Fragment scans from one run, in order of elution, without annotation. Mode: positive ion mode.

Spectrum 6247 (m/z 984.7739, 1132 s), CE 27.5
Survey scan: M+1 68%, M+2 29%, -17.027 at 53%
91.948 = 100, 91.954 = 84, 103.903 = 48, 400.192 = 44, 478.445 = 59,
742.629 = 48

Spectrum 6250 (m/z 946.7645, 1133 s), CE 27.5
67.055 = 55, 81.070 = 79, 89.967 = 31, 91.055 = 38, 91.948 = 64,
91.954 = 100, 93.070 = 60, 95.086 = 46, 107.086 = 43, 109.102 = 43,
119.086 = 42, 296.997 = 35, 406.495 = 37, 448.010 = 37, 592.788 = 35,
643.471 = 49, 667.465 = 44, 946.762 = 68

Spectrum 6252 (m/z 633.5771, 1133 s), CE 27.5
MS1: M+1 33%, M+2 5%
91.952 = 20, 369.351 = 7, 633.579 = 100

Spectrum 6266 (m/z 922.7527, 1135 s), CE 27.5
81.070 = 10, 91.950 = 25, 102.007 = 9, 161.825 = 7, 169.062 = 7,
230.215 = 8, 298.819 = 9, 319.227 = 11, 320.227 = 10, 392.730 = 8,
419.062 = 7, 640.496 = 17, 922.745 = 100

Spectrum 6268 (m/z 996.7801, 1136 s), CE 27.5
91.948 = 66, 91.954 = 100, 105.071 = 46, 344.797 = 35, 348.138 = 35,
361.651 = 32, 373.325 = 33

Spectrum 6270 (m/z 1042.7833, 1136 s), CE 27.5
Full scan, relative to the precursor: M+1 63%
75.074 = 29, 79.885 = 25, 81.070 = 28, 91.054 = 27, 91.951 = 100,
105.106 = 29, 184.074 = 54, 226.952 = 39

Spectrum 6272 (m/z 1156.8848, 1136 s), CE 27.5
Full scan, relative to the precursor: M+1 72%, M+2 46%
91.949 = 29, 91.955 = 11, 95.101 = 7, 184.074 = 100, 204.808 = 6,
220.211 = 6, 384.369 = 8, 614.089 = 7

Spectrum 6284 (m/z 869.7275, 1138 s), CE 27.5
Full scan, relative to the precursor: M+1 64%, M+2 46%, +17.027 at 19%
71.086 = 18, 71.992 = 13, 81.070 = 22, 87.949 = 14, 89.012 = 14,
91.949 = 53, 119.086 = 14, 175.077 = 15, 319.225 = 37, 424.914 = 18,
438.961 = 18, 613.482 = 30, 830.471 = 19, 869.724 = 100

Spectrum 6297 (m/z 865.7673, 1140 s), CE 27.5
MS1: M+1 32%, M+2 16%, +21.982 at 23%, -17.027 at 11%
81.070 = 51, 91.949 = 100, 95.086 = 30, 131.833 = 27, 249.173 = 30,
302.046 = 35, 471.353 = 32, 592.501 = 42

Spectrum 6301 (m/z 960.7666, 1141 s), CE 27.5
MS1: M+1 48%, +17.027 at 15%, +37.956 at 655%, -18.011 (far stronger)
91.952 = 100, 143.106 = 34, 204.159 = 28, 276.232 = 28, 327.120 = 30

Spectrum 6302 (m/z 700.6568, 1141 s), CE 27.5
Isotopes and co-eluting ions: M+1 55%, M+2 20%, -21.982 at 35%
91.949 = 29, 91.954 = 26, 215.058 = 19, 274.764 = 15, 532.349 = 17,
700.663 = 100

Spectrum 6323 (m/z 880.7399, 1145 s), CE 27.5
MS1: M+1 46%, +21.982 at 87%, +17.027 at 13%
67.055 = 50, 81.071 = 76, 91.055 = 27, 91.950 = 100, 93.071 = 32,
95.086 = 74, 184.074 = 56, 259.206 = 29, 510.716 = 27, 534.216 = 35,
585.493 = 49, 604.247 = 26, 626.277 = 32, 717.665 = 29

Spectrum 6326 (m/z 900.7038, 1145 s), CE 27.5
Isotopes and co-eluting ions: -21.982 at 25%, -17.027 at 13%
83.086 = 26, 91.948 = 65, 91.955 = 64, 184.074 = 81, 186.907 = 22,
219.939 = 21, 325.765 = 22, 407.880 = 23, 421.850 = 23, 900.705 = 100

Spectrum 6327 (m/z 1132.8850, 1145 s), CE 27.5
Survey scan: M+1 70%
86.097 = 7, 91.954 = 15, 153.953 = 4, 184.074 = 100, 192.144 = 4,
246.243 = 4, 694.222 = 4, 936.767 = 5

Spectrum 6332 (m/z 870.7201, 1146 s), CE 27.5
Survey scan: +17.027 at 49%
91.948 = 59, 91.954 = 68, 112.917 = 26, 184.075 = 47, 190.232 = 26,
217.144 = 28, 218.254 = 31, 350.948 = 29, 470.933 = 35, 612.275 = 30,
870.716 = 100

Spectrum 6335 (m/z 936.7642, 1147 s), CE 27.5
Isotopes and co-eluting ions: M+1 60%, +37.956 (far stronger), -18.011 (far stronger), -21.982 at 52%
81.070 = 66, 86.899 = 38, 91.055 = 43, 91.949 = 88, 91.955 = 79,
97.102 = 44, 99.038 = 37, 109.102 = 54, 119.086 = 62, 121.101 = 42,
187.086 = 37, 339.290 = 81, 545.787 = 42, 625.517 = 100, 885.656 = 46

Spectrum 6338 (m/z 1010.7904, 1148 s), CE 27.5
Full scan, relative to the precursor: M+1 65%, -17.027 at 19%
91.951 = 100, 159.071 = 10, 334.117 = 10, 405.097 = 10, 568.505 = 11

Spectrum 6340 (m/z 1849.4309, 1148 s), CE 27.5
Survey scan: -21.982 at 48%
138.398 = 19, 218.503 = 24, 278.693 = 25, 897.700 = 54, 898.693 = 58,
924.716 = 33, 948.725 = 64, 973.731 = 100, 974.735 = 98, 975.737 = 44

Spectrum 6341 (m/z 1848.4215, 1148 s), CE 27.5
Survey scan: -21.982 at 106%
130.480 = 11, 565.994 = 18, 643.485 = 22, 645.488 = 34, 690.098 = 20,
860.553 = 25, 897.699 = 62, 923.726 = 24, 947.714 = 30, 973.733 = 100,
1226.156 = 20

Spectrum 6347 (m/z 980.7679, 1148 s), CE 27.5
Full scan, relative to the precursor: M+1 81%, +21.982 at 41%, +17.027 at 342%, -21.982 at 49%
91.055 = 41, 91.951 = 100, 93.070 = 31, 146.818 = 27, 210.198 = 26,
243.816 = 25, 368.400 = 28, 369.890 = 29, 505.169 = 25, 594.599 = 28,
606.965 = 35, 635.506 = 27

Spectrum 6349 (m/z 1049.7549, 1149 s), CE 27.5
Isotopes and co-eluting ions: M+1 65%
91.951 = 100, 332.379 = 17, 482.654 = 22, 779.255 = 21, 1049.751 = 41

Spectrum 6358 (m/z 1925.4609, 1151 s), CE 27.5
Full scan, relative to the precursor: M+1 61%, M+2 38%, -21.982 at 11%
331.479 = 3, 414.092 = 3, 462.212 = 4, 516.750 = 3, 539.583 = 4,
620.258 = 4, 645.492 = 15, 647.508 = 4, 669.485 = 22, 670.498 = 5,
693.492 = 9, 973.729 = 100, 974.733 = 35, 1003.534 = 6, 1148.401 = 4,
1520.003 = 5

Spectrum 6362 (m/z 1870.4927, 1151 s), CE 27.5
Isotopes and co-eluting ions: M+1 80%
161.053 = 45, 163.855 = 57, 164.904 = 47, 167.129 = 54, 172.457 = 48,
184.569 = 59, 206.054 = 60, 421.805 = 87, 1078.126 = 100

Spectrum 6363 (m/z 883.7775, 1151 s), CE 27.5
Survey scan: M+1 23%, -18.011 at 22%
81.070 = 88, 91.953 = 100, 95.086 = 47, 261.221 = 59, 317.247 = 56,
317.974 = 45

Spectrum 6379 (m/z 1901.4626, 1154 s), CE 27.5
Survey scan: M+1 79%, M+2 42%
152.533 = 33, 172.117 = 39, 217.047 = 52, 401.091 = 44, 453.482 = 45,
470.544 = 50, 508.536 = 48, 923.711 = 63, 974.745 = 66, 999.759 = 100

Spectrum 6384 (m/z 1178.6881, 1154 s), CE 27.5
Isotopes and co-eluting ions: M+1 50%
90.977 = 40, 91.953 = 100, 158.964 = 34, 161.157 = 20, 205.812 = 18,
226.953 = 20, 512.310 = 27

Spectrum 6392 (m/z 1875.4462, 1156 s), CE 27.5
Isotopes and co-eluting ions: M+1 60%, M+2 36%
144.711 = 3, 214.208 = 5, 264.827 = 6, 264.917 = 5, 365.459 = 5,
499.671 = 7, 620.489 = 7, 635.779 = 6, 643.477 = 9, 645.493 = 20,
669.496 = 17, 671.507 = 8, 923.714 = 51, 924.715 = 32, 973.729 = 100,
974.732 = 51, 1335.583 = 8

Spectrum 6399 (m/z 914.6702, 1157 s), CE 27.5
81.070 = 42, 91.948 = 72, 91.954 = 82, 95.086 = 60, 109.102 = 43,
477.073 = 39, 601.527 = 44, 602.524 = 85, 603.526 = 100

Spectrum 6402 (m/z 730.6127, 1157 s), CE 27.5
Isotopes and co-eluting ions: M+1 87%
91.949 = 100, 91.955 = 85, 104.066 = 39, 172.070 = 46, 601.957 = 42,
638.024 = 44, 662.716 = 44, 675.634 = 49

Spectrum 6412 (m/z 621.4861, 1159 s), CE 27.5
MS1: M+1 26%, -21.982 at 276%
67.055 = 100, 69.070 = 47, 79.054 = 72, 81.070 = 88, 83.086 = 71,
91.055 = 40, 91.949 = 87, 91.955 = 63, 93.070 = 67, 95.086 = 45,
97.101 = 38, 105.070 = 40, 119.086 = 45, 121.102 = 55, 135.117 = 75,
145.102 = 46, 489.208 = 36, 621.486 = 36

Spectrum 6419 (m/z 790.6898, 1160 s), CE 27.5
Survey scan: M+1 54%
67.055 = 32, 91.954 = 100, 95.086 = 42, 97.102 = 37, 125.995 = 44,
180.857 = 37, 184.075 = 68, 250.883 = 38, 271.783 = 36, 280.778 = 38,
533.690 = 38, 555.793 = 37

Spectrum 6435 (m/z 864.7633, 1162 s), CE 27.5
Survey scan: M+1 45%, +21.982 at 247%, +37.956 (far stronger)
91.948 = 55, 91.954 = 100, 95.086 = 37, 118.078 = 26, 140.844 = 29,
147.948 = 30, 341.938 = 35, 412.370 = 34, 551.501 = 72, 591.503 = 43,
608.112 = 33

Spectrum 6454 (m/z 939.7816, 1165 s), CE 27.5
81.070 = 34, 91.952 = 99, 95.086 = 51, 97.101 = 46, 109.102 = 54,
196.986 = 36, 276.721 = 35, 325.215 = 47, 394.311 = 41, 577.524 = 39,
578.523 = 100, 796.452 = 38

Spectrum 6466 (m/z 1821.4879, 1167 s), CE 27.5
133.101 = 21, 135.117 = 21, 141.098 = 18, 161.132 = 25, 170.703 = 21,
182.936 = 18, 203.180 = 33, 245.754 = 23, 274.167 = 23, 337.275 = 86,
407.756 = 28, 597.493 = 70, 599.508 = 100, 600.512 = 43, 623.506 = 70,
683.925 = 29, 708.955 = 28

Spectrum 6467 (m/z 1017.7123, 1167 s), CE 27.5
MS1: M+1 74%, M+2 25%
81.070 = 6, 85.081 = 7, 91.948 = 26, 91.955 = 31, 160.937 = 7,
176.119 = 7, 333.151 = 7, 645.489 = 14, 669.482 = 16, 949.577 = 8,
949.729 = 100

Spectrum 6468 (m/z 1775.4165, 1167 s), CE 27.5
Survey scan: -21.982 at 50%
217.181 = 20, 247.521 = 21, 303.378 = 23, 336.620 = 24, 344.098 = 24,
344.145 = 19, 504.709 = 28, 595.483 = 26, 645.487 = 40, 647.512 = 25,
669.498 = 43, 847.681 = 64, 873.699 = 39, 899.710 = 41, 923.715 = 75,
924.738 = 50, 949.733 = 100, 950.733 = 88

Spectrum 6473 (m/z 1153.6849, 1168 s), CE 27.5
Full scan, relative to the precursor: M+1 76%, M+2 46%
86.962 = 10, 90.977 = 100, 91.952 = 74, 115.068 = 12, 158.964 = 99,
226.951 = 22, 313.028 = 12, 455.714 = 13, 475.579 = 13, 555.014 = 13,
565.410 = 13, 949.725 = 27

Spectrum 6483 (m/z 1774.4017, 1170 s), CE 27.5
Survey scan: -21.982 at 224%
178.880 = 21, 197.588 = 23, 285.431 = 26, 304.144 = 30, 541.130 = 36,
541.628 = 32, 570.254 = 37, 582.540 = 40, 645.486 = 47, 851.136 = 34,
873.687 = 52, 923.718 = 94, 949.725 = 100

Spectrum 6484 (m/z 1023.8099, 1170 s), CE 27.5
91.947 = 50, 91.954 = 100, 184.075 = 32, 345.925 = 28, 727.413 = 32

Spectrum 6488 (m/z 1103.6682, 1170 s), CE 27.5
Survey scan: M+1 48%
90.977 = 92, 91.953 = 46, 141.956 = 13, 156.805 = 14, 158.965 = 100,
226.953 = 16, 289.122 = 14, 613.153 = 15

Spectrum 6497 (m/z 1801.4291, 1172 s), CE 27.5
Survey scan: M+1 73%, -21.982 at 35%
573.495 = 10, 595.474 = 9, 619.471 = 8, 621.490 = 11, 645.491 = 22,
646.497 = 11, 647.509 = 10, 667.477 = 14, 873.696 = 50, 874.707 = 26,
899.715 = 34, 900.722 = 19, 923.711 = 54, 924.718 = 23, 949.725 = 100,
950.734 = 65, 1015.284 = 10, 1193.646 = 9

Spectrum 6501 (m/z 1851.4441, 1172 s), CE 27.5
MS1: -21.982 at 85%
135.186 = 9, 154.168 = 9, 240.126 = 12, 450.016 = 16, 462.622 = 13,
595.467 = 18, 623.510 = 16, 645.490 = 56, 671.504 = 30, 899.715 = 27,
923.712 = 53, 924.724 = 34, 949.726 = 100, 950.740 = 51, 973.731 = 38,
999.749 = 47, 1000.751 = 24

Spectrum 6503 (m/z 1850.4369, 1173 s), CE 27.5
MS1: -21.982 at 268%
215.043 = 18, 248.505 = 18, 257.977 = 20, 266.145 = 18, 283.647 = 19,
336.411 = 20, 460.241 = 24, 461.557 = 20, 512.511 = 25, 548.516 = 23,
645.489 = 27, 752.708 = 25, 923.705 = 53, 949.732 = 100, 973.733 = 43,
999.732 = 61, 1104.926 = 32, 1373.770 = 32

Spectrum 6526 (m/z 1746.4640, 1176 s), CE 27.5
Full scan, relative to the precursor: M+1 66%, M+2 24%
158.568 = 49, 193.069 = 47, 231.197 = 57, 237.997 = 75, 486.135 = 78,
515.128 = 74, 573.487 = 99, 575.514 = 78, 764.586 = 100, 1688.083 = 98

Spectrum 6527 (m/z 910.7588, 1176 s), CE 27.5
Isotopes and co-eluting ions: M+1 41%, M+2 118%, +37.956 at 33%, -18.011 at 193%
91.951 = 100, 237.976 = 10, 257.236 = 10, 275.202 = 26, 393.858 = 10,
472.844 = 12, 813.714 = 11, 910.746 = 13

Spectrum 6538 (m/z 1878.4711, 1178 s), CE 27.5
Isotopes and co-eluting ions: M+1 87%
130.053 = 8, 210.056 = 9, 471.313 = 12, 645.486 = 27, 671.506 = 23,
695.502 = 17, 899.708 = 18, 925.730 = 56, 949.735 = 16, 975.742 = 100,
1000.752 = 14, 1001.771 = 23, 1183.651 = 18

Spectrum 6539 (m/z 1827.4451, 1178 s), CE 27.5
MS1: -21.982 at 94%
173.610 = 12, 207.924 = 14, 257.029 = 17, 295.387 = 17, 312.071 = 19,
317.510 = 15, 321.572 = 16, 645.487 = 46, 899.713 = 55, 923.722 = 50,
924.718 = 41, 925.733 = 70, 926.735 = 36, 949.737 = 100, 950.727 = 31,
975.745 = 39, 976.744 = 24, 999.751 = 31

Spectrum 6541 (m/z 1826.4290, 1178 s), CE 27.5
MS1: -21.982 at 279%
133.102 = 23, 136.174 = 18, 147.117 = 23, 189.165 = 24, 194.385 = 26,
229.173 = 23, 299.117 = 27, 337.274 = 35, 397.843 = 29, 599.506 = 92,
600.508 = 93, 645.482 = 40, 781.918 = 33, 899.710 = 65, 923.717 = 59,
949.732 = 100, 975.737 = 60, 1472.732 = 42

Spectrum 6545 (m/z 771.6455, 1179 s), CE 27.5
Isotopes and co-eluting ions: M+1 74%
91.948 = 35, 91.954 = 65, 110.864 = 23, 313.980 = 26, 347.038 = 25,
644.750 = 28, 711.358 = 30, 771.642 = 100

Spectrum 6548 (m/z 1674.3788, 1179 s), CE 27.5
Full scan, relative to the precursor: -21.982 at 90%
243.832 = 21, 266.114 = 23, 274.059 = 19, 275.462 = 23, 303.975 = 21,
314.736 = 25, 377.467 = 22, 404.545 = 25, 451.336 = 22, 532.532 = 22,
573.488 = 27, 601.527 = 29, 823.681 = 41, 840.458 = 27, 873.682 = 100,
899.715 = 59, 903.623 = 32, 1644.466 = 28

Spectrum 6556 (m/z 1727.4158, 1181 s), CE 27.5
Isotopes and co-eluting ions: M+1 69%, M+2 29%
547.469 = 6, 592.560 = 5, 595.474 = 17, 599.508 = 8, 617.456 = 5,
621.487 = 12, 622.493 = 8, 623.500 = 8, 645.488 = 27, 646.487 = 11,
823.679 = 29, 824.686 = 13, 849.698 = 28, 850.701 = 18, 899.714 = 80,
900.717 = 44, 925.729 = 100, 926.733 = 67

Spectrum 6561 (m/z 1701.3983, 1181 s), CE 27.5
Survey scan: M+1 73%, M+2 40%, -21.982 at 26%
479.022 = 11, 596.485 = 13, 597.488 = 13, 617.456 = 15, 645.486 = 13,
768.061 = 12, 823.685 = 39, 824.686 = 21, 849.694 = 29, 850.709 = 20,
873.698 = 65, 874.697 = 34, 899.712 = 100, 900.714 = 55, 925.726 = 26,
926.739 = 36, 1174.383 = 12, 1597.604 = 12

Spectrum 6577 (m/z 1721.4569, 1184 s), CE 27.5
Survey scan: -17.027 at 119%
119.086 = 17, 123.117 = 15, 175.149 = 20, 191.987 = 22, 529.698 = 31,
547.473 = 62, 573.494 = 54, 575.509 = 100, 592.131 = 30, 599.509 = 53,
618.664 = 33, 623.509 = 33, 1085.655 = 37, 1521.223 = 37

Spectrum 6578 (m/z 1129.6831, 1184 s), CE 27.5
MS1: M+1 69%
90.977 = 100, 91.953 = 45, 149.062 = 10, 158.964 = 79, 226.952 = 24,
395.963 = 12, 696.136 = 11, 925.727 = 13

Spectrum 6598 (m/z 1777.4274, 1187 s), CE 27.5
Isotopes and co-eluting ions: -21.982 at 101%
339.294 = 8, 574.491 = 12, 575.506 = 16, 619.479 = 8, 621.493 = 11,
643.477 = 18, 645.495 = 15, 899.712 = 100, 900.719 = 53, 925.732 = 8,
949.724 = 15, 950.739 = 8, 975.751 = 9, 976.747 = 11, 1100.488 = 8,
1101.404 = 7, 1249.585 = 7, 1714.148 = 9

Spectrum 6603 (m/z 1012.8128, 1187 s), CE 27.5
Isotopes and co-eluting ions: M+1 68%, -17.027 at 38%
91.948 = 100, 91.955 = 97, 132.956 = 33, 147.888 = 30, 510.107 = 42,
643.619 = 40, 777.192 = 38, 874.515 = 44

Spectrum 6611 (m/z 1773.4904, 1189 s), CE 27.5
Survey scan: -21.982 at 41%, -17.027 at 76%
123.117 = 9, 135.117 = 15, 145.102 = 9, 147.117 = 10, 149.133 = 10,
163.148 = 12, 175.149 = 10, 201.166 = 11, 337.276 = 22, 339.291 = 13,
573.491 = 65, 574.495 = 13, 575.506 = 31, 599.505 = 100, 600.511 = 22,
601.525 = 21, 602.525 = 11, 623.513 = 10

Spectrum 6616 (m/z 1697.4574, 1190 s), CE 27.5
121.101 = 12, 123.118 = 15, 141.936 = 9, 158.161 = 8, 167.041 = 11,
177.857 = 8, 261.223 = 15, 263.238 = 17, 547.478 = 33, 549.487 = 23,
571.481 = 32, 573.489 = 100, 575.507 = 22, 599.506 = 76

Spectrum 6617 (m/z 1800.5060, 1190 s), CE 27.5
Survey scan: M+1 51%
133.101 = 11, 135.117 = 9, 149.133 = 8, 161.133 = 9, 175.149 = 8,
263.238 = 11, 319.264 = 8, 337.275 = 11, 339.292 = 11, 573.490 = 13,
574.501 = 11, 575.507 = 14, 576.513 = 7, 599.505 = 100, 600.509 = 36,
601.526 = 23, 602.526 = 9, 626.527 = 7

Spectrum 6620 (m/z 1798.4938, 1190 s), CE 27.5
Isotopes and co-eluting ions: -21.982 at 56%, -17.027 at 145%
131.085 = 35, 203.180 = 49, 240.968 = 45, 278.921 = 54, 337.275 = 57,
339.292 = 76, 502.556 = 58, 542.502 = 56, 573.503 = 67, 575.505 = 58,
599.508 = 100, 621.490 = 79, 1058.129 = 66, 1115.428 = 61

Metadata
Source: Mus musculus
Acquired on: Thermo Q Exactive Orbitrap
Sample: material: blood plasma; medium: control diet; treatment: dimethyl fumarate; diet: ctrl; sample source: Plasma; chromatography: Reversed phase; Thermo Acclaim C30 (150 x 2.1mm,3um)
Study: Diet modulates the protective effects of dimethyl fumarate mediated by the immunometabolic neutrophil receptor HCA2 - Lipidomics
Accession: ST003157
